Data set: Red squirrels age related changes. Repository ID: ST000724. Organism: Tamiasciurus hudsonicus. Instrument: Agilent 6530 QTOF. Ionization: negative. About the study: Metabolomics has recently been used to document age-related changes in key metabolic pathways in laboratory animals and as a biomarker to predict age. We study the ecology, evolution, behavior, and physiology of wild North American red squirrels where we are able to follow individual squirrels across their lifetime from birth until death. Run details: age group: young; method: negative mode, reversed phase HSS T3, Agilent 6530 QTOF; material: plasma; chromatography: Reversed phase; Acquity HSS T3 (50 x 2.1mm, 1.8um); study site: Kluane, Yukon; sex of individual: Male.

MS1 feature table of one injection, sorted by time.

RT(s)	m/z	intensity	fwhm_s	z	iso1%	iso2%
29	160.842	9.6e3	4	1	5	91
29	164.836	3.5e3	3	-	-	-
29	197.808	2.7e3	2	-	-	-
29	195.811	1.8e3	3	-	-	-
30	246.960	2.6e3	3	-	-	-
30	164.929	2.1e3	12	-	-	-
30	386.938	1.0e4	3	-	-	-
30	148.949	1.0e4	3	1	15	48
30	114.989	8.5e3	4	-	-	-
30	288.936	8.1e3	3	1	25	-
30	388.937	6.0e3	3	-	-	-
30	402.916	5.2e3	2	1	29	30
30	387.941	4.8e3	3	-	-	-
30	376.911	2.8e3	2	-	-	-
30	252.901	2.8e3	2	-	-	-
30	390.928	2.4e3	2	-	-	-
30	215.868	2.4e3	3	-	-	-
30	254.899	2.1e3	2	-	-	-
30	172.867	2.0e3	3	-	-	-
30	516.894	2.0e3	3	-	-	-
30	378.909	2.0e3	2	-	-	-
30	265.927	1.8e3	2	-	-	-
30	244.963	1.8e3	3	-	-	-
30	324.938	1.8e3	2	-	-	-
31	340.946	6.1e3	3	-	-	-
31	216.936	3.9e3	4	-	-	-
31	170.870	3.0e3	4	-	-	-
31	356.924	2.4e3	3	-	-	-
31	470.903	2.1e3	3	-	-	-
31	330.917	1.8e3	3	-	-	-
31	408.933	1.1e4	2	1	33	-
31	352.910	4.3e3	2	-	-	-
31	242.942	3.5e3	2	-	-	-
31	420.899	2.2e3	2	-	-	-
31	131.081	2.0e3	6	-	-	-
31	492.897	1.7e3	2	-	-	-
32	199.069	3.3e3	4	-	-	-
32	349.061	2.9e3	3	-	-	-
32	281.072	2.5e3	4	-	-	-
32	604.872	8.3e3	3	-	-	-
32	674.982	4.0e3	2	-	-	-
32	454.927	3.6e3	5	-	-	-
32	522.915	3.3e3	3	-	-	-
34	646.856	1.1e4	3	-	-	-
34	580.866	5.9e3	3	-	-	-
34	240.929	1.1e4	3	-	-	-
34	482.792	8.6e3	2	-	-	-
34	172.941	4.4e3	2	-	-	-
35	404.776	6.2e3	2	-	-	-
35	590.678	6.0e3	2	-	-	-
35	348.815	5.6e3	2	-	-	-
35	222.869	4.8e3	2	-	-	-
35	162.912	4.4e3	2	-	-	-
35	460.737	4.3e3	2	-	-	-
35	406.772	3.6e3	2	-	-	-
35	646.635	3.5e3	2	-	-	-
35	466.727	2.7e3	2	-	-	-
35	830.493	2.1e3	4	-	-	-
35	210.842	1.2e4	2	-	-	-
35	336.789	1.1e4	2	-	-	-
35	208.844	8.4e3	2	-	-	-
35	326.760	8.0e3	2	-	-	-
35	334.792	7.0e3	2	-	-	-
35	580.649	6.9e3	2	-	-	-
35	328.757	6.8e3	2	-	-	-
35	338.785	6.8e3	2	-	-	-
35	570.622	6.1e3	2	-	-	-
35	452.707	6.0e3	2	-	-	-
35	272.795	5.8e3	2	-	-	-
35	394.748	5.6e3	2	-	-	-
35	454.704	5.6e3	2	-	-	-
35	520.694	5.2e3	2	-	-	-
35	154.881	4.9e3	2	-	-	-
35	222.049	4.9e3	2	-	-	-
35	512.661	4.8e3	2	-	-	-
35	522.691	4.8e3	2	-	-	-
35	96.922	4.7e3	2	-	-	-
35	568.624	4.6e3	2	-	-	-
35	572.618	4.6e3	2	-	-	-
35	582.645	4.5e3	2	-	-	-
35	510.666	4.0e3	2	-	-	-
35	524.686	3.1e3	2	-	-	-
35	802.464	3.0e3	3	-	-	-
36	212.839	5.2e3	2	-	-	-
36	456.699	2.9e3	2	-	-	-
36	392.750	2.6e3	2	-	-	-
36	698.565	1.9e3	2	-	-	-
37	123.967	1.1e4	2	-	-	-
37	556.567	2.5e3	2	-	-	-
38	131.041	5.2e3	4	-	-	-
40	173.051	8.2e3	2	-	-	-
40	162.980	7.1e3	3	-	-	-
41	132.032	1.0e4	3	-	-	-
41	343.998	9.8e3	4	-	-	-
41	469.045	5.1e3	3	-	-	-
41	354.046	3.1e3	3	-	-	-
41	161.008	2.9e3	3	-	-	-
41	427.078	2.5e3	3	-	-	-
41	146.078	1.2e4	3	-	-	-
41	59.015	1.1e4	4	-	-	-
41	105.019	1.1e4	4	-	-	-
41	199.036	1.0e4	4	-	-	-
41	228.081	1.0e4	3	-	-	-
41	126.020	9.5e3	4	-	-	-
41	177.038	6.8e3	4	-	-	-
41	495.000	5.5e3	4	-	-	-
41	160.061	5.2e3	4	-	-	-
41	380.090	3.6e3	3	-	-	-
41	273.069	3.4e3	3	-	-	-
41	552.959	3.1e3	4	-	-	-
41	461.915	2.8e3	3	-	-	-
41	212.955	2.8e3	3	-	-	-
41	190.027	2.7e3	5	-	-	-
41	459.916	2.6e3	3	-	-	-
41	331.120	2.3e3	3	-	-	-
41	127.035	2.3e3	3	-	-	-
41	497.001	2.1e3	4	-	-	-
41	371.122	2.1e3	3	-	-	-
41	420.124	2.0e3	4	-	-	-
41	71.015	1.8e3	3	-	-	-
41	448.067	1.8e3	3	-	-	-
41	308.098	1.7e3	2	-	-	-
42	270.798	9.9e3	3	-	-	-
42	266.804	9.6e3	3	-	-	-
42	163.059	8.2e3	3	-	-	-
42	208.845	6.9e3	3	-	-	-
42	326.760	6.2e3	3	-	-	-
42	328.757	5.0e3	3	-	-	-
42	384.717	2.7e3	3	-	-	-
42	386.715	2.6e3	3	-	-	-
42	311.098	2.1e3	2	-	-	-
42	80.917	2.0e3	4	-	-	-
42	330.755	2.0e3	2	-	-	-
42	158.045	6.6e3	4	-	-	-
42	74.026	5.0e3	4	-	-	-
42	340.875	4.1e3	2	-	-	-
42	154.912	3.0e3	3	-	-	-
42	338.108	2.6e3	3	-	-	-
42	197.025	2.4e3	8	-	-	-
42	280.045	2.0e3	4	-	-	-
42	78.920	1.7e3	4	-	-	-
43	188.055	9.1e3	4	-	-	-
43	87.009	4.4e3	5	-	-	-
43	460.946	4.1e3	2	-	-	-
43	126.904	3.4e3	4	-	-	-
43	193.815	3.0e3	5	-	-	-
43	57.036	2.7e3	2	-	-	-
43	982.991	2.6e3	7	-	-	-
43	408.858	2.3e3	3	-	-	-
43	446.831	2.2e3	2	-	-	-
43	464.073	2.2e3	4	-	-	-
43	468.815	2.1e3	5	-	-	-
43	410.856	2.0e3	5	-	-	-
43	330.916	1.1e4	4	1	9	-
43	381.007	1.1e4	2	-	-	-
43	402.987	8.7e3	2	-	-	-
43	388.875	7.0e3	5	-	-	-
43	386.877	6.7e3	5	-	-	-
43	308.933	5.9e3	6	-	-	-
43	201.802	5.5e3	5	-	-	-
43	213.003	4.6e3	4	-	-	-
43	616.997	4.0e3	2	-	-	-
43	508.950	3.7e3	3	-	-	-
43	638.979	2.9e3	2	-	-	-
43	264.963	2.0e3	8	-	-	-
43	522.932	2.0e3	4	-	-	-
43	852.991	1.7e3	2	-	-	-
44	684.982	9.1e3	3	1	22	-
44	308.929	6.3e3	4	-	-	-
44	898.992	6.2e3	3	-	-	-
44	564.911	4.4e3	3	-	-	-
44	566.907	3.1e3	3	-	-	-
44	920.975	2.9e3	3	-	-	-
44	833.046	2.8e3	2	-	-	-
44	635.009	2.3e3	2	-	-	-
44	706.960	2.1e3	3	-	-	-
44	742.940	2.0e3	3	-	-	-
44	546.959	1.1e4	3	1	18	-
44	506.951	9.8e3	3	-	-	-
44	760.969	8.7e3	2	1	21	15
44	738.987	5.6e3	3	-	-	-
44	782.952	5.0e3	3	1	22	-
44	442.986	3.3e3	3	-	-	-
44	974.980	3.0e3	2	-	-	-
44	656.993	2.8e3	3	-	-	-
44	538.989	1.7e3	2	-	-	-
45	568.942	4.8e3	4	-	-	-
45	590.926	2.7e3	4	-	-	-
45	271.970	2.7e3	5	-	-	-
45	666.910	2.4e3	3	-	-	-
45	644.920	2.3e3	2	-	-	-
45	315.885	2.3e3	4	-	-	-
45	804.934	2.0e3	3	-	-	-
45	358.038	1.8e3	4	-	-	-
45	288.987	9.5e3	3	1	11	-
45	333.043	3.1e3	5	-	-	-
45	412.894	3.0e3	4	-	-	-
45	369.007	2.7e3	7	-	-	-
45	430.921	2.6e3	3	-	-	-
46	151.007	5.1e3	4	-	-	-
